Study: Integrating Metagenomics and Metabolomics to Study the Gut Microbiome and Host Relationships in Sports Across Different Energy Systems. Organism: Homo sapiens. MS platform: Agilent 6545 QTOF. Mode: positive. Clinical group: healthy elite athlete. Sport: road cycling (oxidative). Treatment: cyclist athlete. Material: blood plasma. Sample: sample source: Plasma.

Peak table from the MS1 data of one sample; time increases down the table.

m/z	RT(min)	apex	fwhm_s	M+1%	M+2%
105.045	1.39	7.7e3	6	12	-
102.046	1.39	7.4e3	6	-	-
105.070	1.39	4.4e3	6	-	-
79.054	1.39	3.0e3	6	-	-
511.089	1.39	2.5e3	5	-	-
149.060	1.39	2.3e3	5	-	-
104.077	1.39	2.0e3	6	-	-
112.051	1.40	3.0e3	10	-	-
104.070	1.40	2.4e3	8	-	-
302.036	1.40	1.3e3	11	-	-
222.113	1.42	1.4e3	15	-	-
165.054	1.44	1.5e3	12	-	-
315.128	1.45	1.3e3	16	-	-
130.050	1.47	1.4e3	8	-	-
311.123	1.49	1.3e3	6	-	-
71.930	1.50	4.8e3	32	-	-
160.085	1.55	6.6e3	32	-	-
88.952	1.55	1.6e3	47	-	-
101.047	1.59	1.8e3	4	-	-
85.945	1.62	2.5e3	11	-	-
257.074	1.62	1.3e3	6	-	-
56.942	1.64	1.3e3	6	-	-
76.943	1.64	1.3e3	14	-	-
290.160	1.70	4.3e3	11	17	-
170.914	1.70	1.6e3	18	-	-
138.067	1.70	1.2e3	8	-	-
181.072	1.72	3.7e3	7	16	-
105.935	1.73	4.9e3	112	-	-
70.942	1.73	2.5e3	23	-	-
384.115	1.73	2.0e3	8	-	-
195.122	1.73	1.3e3	4	-	-
180.088	1.78	5.1e3	7	-	-
113.964	1.78	3.2e3	12	-	-
118.943	1.80	1.8e3	31	-	-
122.054	1.80	1.4e3	26	-	-
121.072	1.80	1.3e3	27	-	-
100.956	1.82	1.3e3	10	-	-
232.155	1.87	4.6e3	7	26	-
173.081	1.87	1.4e3	6	-	-
79.007	1.87	1.3e3	10	-	-
55.935	1.88	4.2e3	5	-	-
106.943	1.88	3.2e3	17	-	-
171.021	1.88	1.3e3	3	-	-
89.940	1.92	2.4e3	30	-	-
73.945	1.93	6.3e3	208	-	-
72.946	1.95	2.5e3	127	-	-
84.938	1.95	1.4e3	7	-	-
125.107	1.98	1.3e3	6	-	-
98.060	2.00	3.6e3	8	-	-
67.998	2.00	1.7e3	6	-	-
143.119	2.00	1.7e3	5	-	-
118.098	2.00	1.3e3	34	-	-
232.155	2.01	3.0e3	7	-	-
119.049	2.01	1.2e3	17	-	-
79.007	2.08	1.3e3	14	-	-
75.946	2.10	3.1e3	6	-	-
222.113	2.11	1.9e3	38	-	-
102.948	2.11	1.5e3	6	-	-
195.113	2.15	3.3e3	6	-	-
353.268	2.15	1.3e3	7	-	-
71.950	2.18	1.2e3	23	-	-
73.938	2.21	1.4e3	16	-	-
959.965	2.25	1.6e3	18	-	-
121.072	2.26	1.4e3	64	-	-
99.958	2.30	2.1e3	180	-	-
87.925	2.31	2.1e3	5	-	-
101.940	2.31	1.2e3	6	-	-
302.196	2.33	1.3e3	9	-	-
114.092	2.34	2.9e3	5	-	-
184.076	2.34	2.6e3	4	-	-
77.941	2.34	1.4e3	10	-	-
124.051	2.34	1.2e3	6	-	-
156.080	2.36	1.6e3	4	-	-
181.072	2.36	1.5e3	5	-	-
75.945	2.43	2.5e3	10	-	-
136.061	2.44	1.4e3	8	-	-
189.100	2.46	6.1e3	6	9	-
77.039	2.46	3.6e3	7	-	-
140.050	2.46	2.7e3	6	-	-
128.061	2.46	2.4e3	5	-	-
243.052	2.46	1.9e3	6	-	-
129.056	2.46	1.3e3	4	-	-
103.054	2.48	5.8e3	6	-	-
116.050	2.48	5.6e3	5	-	-
127.054	2.48	5.0e3	5	-	-
463.106	2.48	4.6e3	4	-	-
141.057	2.48	3.5e3	5	-	-
147.076	2.48	3.4e3	6	-	-
105.070	2.48	3.2e3	6	11	-
550.098	2.48	3.0e3	6	-	-
157.076	2.48	2.9e3	4	-	-
145.095	2.48	2.6e3	6	-	-
147.087	2.48	2.6e3	5	-	-
409.187	2.48	2.5e3	6	44	-
754.188	2.48	2.2e3	4	59	-
145.107	2.48	2.1e3	5	-	-
128.050	2.48	2.0e3	5	-	-
637.236	2.48	1.8e3	4	46	-
158.084	2.48	1.8e3	5	-	-
116.071	2.48	1.6e3	7	-	-
147.097	2.48	1.5e3	5	-	-
189.087	2.49	5.6e3	10	-	-
227.080	2.49	1.7e3	5	-	-
178.134	2.53	3.1e3	5	-	-
72.954	2.53	2.3e3	362	-	-
304.176	2.56	2.6e3	4	-	-
135.044	2.61	4.7e3	76	-	-
81.938	2.64	4.7e3	44	-	-
959.964	2.67	2.0e3	13	28	-
261.145	2.67	1.9e3	3	-	-
132.045	2.69	2.3e3	5	-	-
67.998	2.71	1.6e3	15	-	-
87.924	2.72	1.8e3	11	-	-
96.938	2.76	1.3e3	10	-	-
173.039	2.77	1.3e3	6	-	-
102.091	2.79	2.1e3	28	-	-
244.154	2.86	2.1e3	4	-	-
485.359	2.86	2.0e3	16	-	-
123.117	2.86	1.2e3	9	-	-
132.044	2.91	2.5e3	6	-	-
133.052	2.91	1.9e3	5	-	-
106.065	2.91	1.8e3	4	-	-
134.060	2.92	3.2e3	5	-	-
99.967	2.92	1.2e3	141	-	-
144.081	2.96	7.9e3	5	18	-
143.073	2.96	3.2e3	7	-	-
115.055	2.96	1.5e3	9	-	-
117.057	2.96	1.5e3	7	-	-
117.070	2.96	1.3e3	4	-	-
117.935	2.96	1.3e3	17	-	-
247.144	2.97	5.8e3	5	14	-
170.060	2.97	3.2e3	4	-	-
97.008	2.97	2.7e3	7	-	-
142.065	2.97	2.0e3	6	-	-
118.097	2.97	1.5e3	30	-	-
97.953	2.97	1.3e3	19	-	-
222.149	3.00	3.0e3	7	-	-
79.006	3.00	1.5e3	28	-	-
197.129	3.04	3.3e3	4	-	-
120.081	3.05	2.7e3	5	-	-
72.946	3.07	2.3e3	23	-	-
102.013	3.07	1.6e3	9	-	-
100.957	3.10	1.2e3	15	-	-
246.170	3.12	4.5e3	5	-	-
128.951	3.12	1.8e3	8	-	-
122.054	3.12	1.6e3	7	-	-
173.039	3.14	1.5e3	6	-	-
93.984	3.17	1.8e3	10	-	-
138.066	3.17	1.5e3	4	-	-
195.088	3.17	1.5e3	4	-	-
77.941	3.19	1.2e3	9	-	-
302.196	3.22	1.6e3	11	-	-
170.914	3.22	1.3e3	9	-	-
105.045	3.24	3.0e3	4	-	-
95.049	3.24	2.7e3	4	-	-
187.096	3.24	2.0e3	6	-	-
102.947	3.24	1.3e3	22	-	-
102.091	3.25	3.1e3	12	-	-
123.117	3.25	2.3e3	12	-	-
202.107	3.27	2.4e3	13	-	-
293.191	3.27	1.8e3	7	29	-
202.108	3.29	2.7e3	10	-	-
287.100	3.33	7.4e3	5	-	-
265.119	3.33	2.5e3	4	-	-
113.963	3.33	2.5e3	41	-	-
147.077	3.33	1.6e3	3	-	-
136.075	3.33	1.5e3	6	-	-
303.074	3.35	1.7e3	6	-	-
100.956	3.40	1.3e3	18	-	-
156.975	3.43	1.4e3	15	-	-
340.260	3.50	1.6e3	14	-	-
73.938	3.52	1.3e3	19	-	-
114.128	3.55	2.9e3	4	-	-
87.924	3.57	1.6e3	20	-	-
174.186	3.58	2.1e3	25	-	-
599.389	3.60	1.6e3	4	39	-
165.055	3.60	1.4e3	9	-	-
72.946	3.62	2.3e3	296	-	-
371.228	3.67	2.3e3	5	-	-
388.254	3.67	1.8e3	7	21	-
263.139	3.67	1.3e3	5	-	-
280.154	3.68	2.5e3	4	-	-
685.392	3.68	1.3e3	5	-	-
98.962	3.78	2.8e3	6	-	-
346.010	3.80	1.8e3	20	-	-
102.092	3.80	1.7e3	10	-	-
123.117	3.80	1.5e3	10	-	-
118.098	3.80	1.5e3	37	-	-
216.123	3.80	1.2e3	6	-	-
599.391	3.81	3.7e3	4	40	-
317.056	3.81	1.7e3	5	-	-
121.072	3.81	1.6e3	107	-	-
80.940	3.88	1.5e3	9	-	-
432.280	3.91	4.1e3	5	16	-
415.255	3.91	2.5e3	5	-	-
173.108	3.91	2.1e3	12	-	-
212.118	3.93	5.4e3	4	-	-
119.061	3.95	1.8e3	4	-	-
116.973	4.03	1.2e3	6	-	-
122.054	4.04	1.6e3	7	-	-
319.166	4.08	7.5e3	4	-	-
130.065	4.08	1.7e3	4	-	-
332.206	4.08	1.5e3	4	-	-
476.307	4.13	5.9e3	4	23	-
459.281	4.13	1.9e3	3	-	-
102.947	4.13	1.2e3	11	-	-
106.992	4.16	3.2e3	47	-	-
350.206	4.19	1.3e3	5	53	-
699.406	4.21	4.4e3	6	38	-
112.100	4.21	1.6e3	13	-	-
453.344	4.23	7.8e3	5	29	-
180.022	4.26	1.3e3	4	-	-
194.118	4.28	4.5e3	274	-	-
97.007	4.29	1.6e3	33	-	-
99.967	4.29	1.2e3	308	-	-
520.333	4.33	5.9e3	4	-	-
416.250	4.33	1.2e3	4	-	-
102.091	4.39	1.3e3	23	-	-
71.949	4.39	1.2e3	12	-	-
62.929	4.44	3.2e3	5	-	-
80.940	4.46	5.1e3	6	-	-
103.956	4.46	2.9e3	5	-	-
82.938	4.46	2.5e3	6	-	-
64.928	4.46	1.5e3	5	-	-
90.935	4.46	1.3e3	8	-	-
105.954	4.47	1.7e3	6	-	-
564.359	4.51	5.6e3	4	-	-
109.101	4.52	5.6e3	4	-	-
460.275	4.56	1.8e3	3	-	-
315.080	4.56	1.3e3	7	-	-
160.075	4.61	1.6e3	9	-	-
188.071	4.62	1.3e3	6	-	-
146.061	4.62	1.2e3	6	-	-
608.385	4.66	5.0e3	3	-	-
566.428	4.67	6.6e3	4	-	-
87.924	4.67	1.4e3	9	-	-
120.081	4.69	1.3e3	6	-	-
239.092	4.72	6.5e3	4	-	-
179.070	4.72	4.4e3	3	-	-
193.086	4.72	3.2e3	3	-	-
165.055	4.72	1.6e3	12	-	-
114.055	4.74	1.6e3	12	-	-
504.302	4.77	2.9e3	5	-	-
118.098	4.79	1.2e3	59	-	-
149.045	4.80	3.3e3	4	-	-
151.024	4.80	2.4e3	4	-	-
98.984	4.82	1.6e3	8	-	-
117.935	4.85	1.5e3	9	-	-
93.984	4.89	1.9e3	45	-	-
96.938	4.89	1.3e3	6	-	-
97.953	4.89	1.3e3	14	-	-
118.943	4.90	1.4e3	9	-	-
548.329	4.94	2.9e3	4	-	-
114.054	4.94	1.4e3	4	-	-
122.054	4.97	1.6e3	7	-	-
114.092	5.00	1.7e3	6	-	-
679.512	5.02	3.9e3	4	37	-
79.006	5.05	1.2e3	128	-	-
592.353	5.10	4.6e3	4	41	-
444.244	5.13	2.3e3	4	-	-
156.975	5.13	1.5e3	9	-	-
80.940	5.13	1.3e3	7	-	-
636.381	5.25	3.4e3	4	-	-
99.959	5.25	1.5e3	44	-	-
103.054	5.28	1.4e3	4	-	-
75.974	5.28	1.2e3	20	-	-
488.271	5.33	3.4e3	4	-	-
601.266	5.38	7.5e3	5	39	-
121.072	5.38	1.5e3	67	-	-
680.407	5.40	1.3e3	4	-	-
286.217	5.46	2.0e3	5	-	-
532.296	5.51	4.1e3	4	28	-
97.953	5.51	1.4e3	14	-	-
300.146	5.53	6.6e3	4	-	-
299.139	5.53	6.4e3	4	-	-
584.262	5.53	4.7e3	3	-	-
285.124	5.53	4.2e3	4	-	-
286.130	5.53	4.0e3	4	-	-
568.245	5.53	3.9e3	4	-	-
227.118	5.53	2.9e3	4	-	-
583.255	5.53	2.3e3	4	-	-
77.941	5.55	1.5e3	4	-	-
80.940	5.56	2.2e3	7	-	-
286.202	5.58	5.5e3	5	-	-
89.940	5.63	2.5e3	8	-	-
576.323	5.68	4.5e3	5	41	-
112.100	5.71	1.4e3	4	-	-
303.196	5.74	2.2e3	4	-	-
99.958	5.76	1.2e3	81	-	-
75.936	5.78	1.4e3	6	-	-
117.935	5.79	1.7e3	9	-	-
116.973	5.81	1.6e3	18	-	-
620.350	5.83	5.8e3	4	21	-
67.998	5.89	1.4e3	9	-	-
165.054	5.89	1.3e3	12	-	-
117.935	5.93	1.7e3	6	-	-
98.951	5.93	1.3e3	6	-	-
331.206	5.94	2.4e3	4	-	-
664.376	5.96	2.8e3	5	-	-
347.221	5.96	2.4e3	3	-	-
310.202	5.96	2.1e3	5	-	-
105.070	5.99	1.2e3	9	-	-
416.353	6.01	6.4e3	3	-	-
133.065	6.01	1.3e3	6	-	-
299.139	6.04	1.6e3	4	-	-
122.054	6.07	1.7e3	4	-	-
80.940	6.11	3.2e3	8	-	-
299.139	6.21	1.5e3	4	-	-
89.940	6.22	2.3e3	15	-	-
255.211	6.22	2.0e3	7	-	-
121.072	6.24	1.4e3	13	-	-
118.943	6.26	1.4e3	4	-	-
327.195	6.31	4.1e3	3	-	-
269.190	6.31	1.6e3	6	-	-
67.998	6.31	1.2e3	11	-	-
121.064	6.32	3.5e3	8	-	-
267.175	6.32	1.4e3	4	-	-
123.080	6.32	1.2e3	4	-	-
229.143	6.34	1.4e3	3	-	-
332.244	6.36	5.3e3	9	-	-
300.217	6.36	1.6e3	6	-	-
361.201	6.37	7.3e3	4	26	-
71.940	6.42	3.0e3	23	-	-
132.066	6.47	1.4e3	6	-	-
80.940	6.50	4.8e3	4	-	-
62.929	6.50	2.8e3	6	-	-
82.938	6.50	1.9e3	6	-	-
103.955	6.50	1.5e3	6	-	-
64.927	6.50	1.4e3	5	-	-
101.941	6.50	1.3e3	7	-	-
85.945	6.52	1.9e3	16	-	-
151.075	6.54	2.7e3	5	-	-
165.091	6.54	2.4e3	6	-	-
97.007	6.55	1.5e3	18	-	-
122.054	6.59	1.4e3	7	-	-
77.038	6.60	2.0e3	11	-	-
80.940	6.64	3.5e3	4	-	-
62.929	6.64	2.5e3	5	-	-
82.938	6.64	1.5e3	4	-	-
302.233	6.67	8.3e3	4	19	-
221.191	6.67	3.1e3	6	-	-
156.974	6.67	1.4e3	12	-	-
299.139	6.69	1.3e3	5	-	-
75.974	6.72	1.4e3	4	-	-
312.218	6.73	2.6e3	7	-	-
195.101	6.78	2.2e3	3	-	-
302.233	6.80	2.4e3	6	-	-
165.055	6.82	1.5e3	10	-	-
299.110	6.83	2.6e3	7	-	-
157.050	6.83	2.3e3	5	-	-
105.070	6.90	1.9e3	5	-	-
102.091	6.92	1.3e3	10	-	-
270.280	6.93	1.5e3	5	-	-
161.133	6.98	1.5e3	8	-	-
233.110	6.98	1.3e3	5	-	-
209.154	6.98	1.3e3	4	-	-
253.195	7.00	8.1e3	5	-	-
464.120	7.00	4.2e3	5	27	-
505.145	7.00	3.0e3	4	-	-
270.198	7.00	1.9e3	4	-	-
489.174	7.00	1.9e3	4	-	-
423.092	7.00	1.8e3	4	-	-
343.136	7.00	1.6e3	4	-	-
351.163	7.00	1.5e3	4	-	-
473.196	7.00	1.5e3	4	-	-
145.101	7.00	1.5e3	6	-	-
119.088	7.00	1.5e3	20	-	-
147.117	7.00	1.5e3	4	-	-
121.101	7.00	1.3e3	7	-	-
346.010	7.02	2.2e3	7	31	-
159.118	7.02	1.2e3	4	-	-
109.101	7.10	2.5e3	7	-	-
117.935	7.15	1.6e3	13	-	-
601.265	7.16	1.3e3	5	-	-
198.185	7.18	4.5e3	4	-	-
226.180	7.18	4.2e3	4	-	-
151.076	7.18	3.4e3	5	-	-
95.086	7.18	1.2e3	8	-	-
93.984	7.20	1.6e3	8	-	-
255.211	7.21	1.7e3	5	-	-
507.162	7.21	1.3e3	4	-	-
255.160	7.25	1.2e3	4	-	-
294.168	7.26	2.2e3	7	-	-
283.242	7.28	3.8e3	5	-	-
301.253	7.28	1.5e3	4	-	-
219.175	7.33	1.4e3	7	-	-
105.034	7.35	1.7e3	4	-	-
149.061	7.35	1.2e3	6	-	-
358.258	7.36	1.3e3	5	-	-
122.054	7.39	1.9e3	13	-	-
161.097	7.39	1.8e3	5	-	-
777.693	7.41	3.1e3	3	-	-
207.175	7.43	2.1e3	17	-	-
255.211	7.46	3.6e3	4	-	-
273.222	7.46	2.0e3	6	-	-
385.310	7.46	1.2e3	4	-	-
222.112	7.48	1.4e3	11	-	-
246.153	7.49	3.1e3	9	18	-
920.210	7.51	3.4e3	10	-	-
715.611	7.51	3.0e3	11	65	-
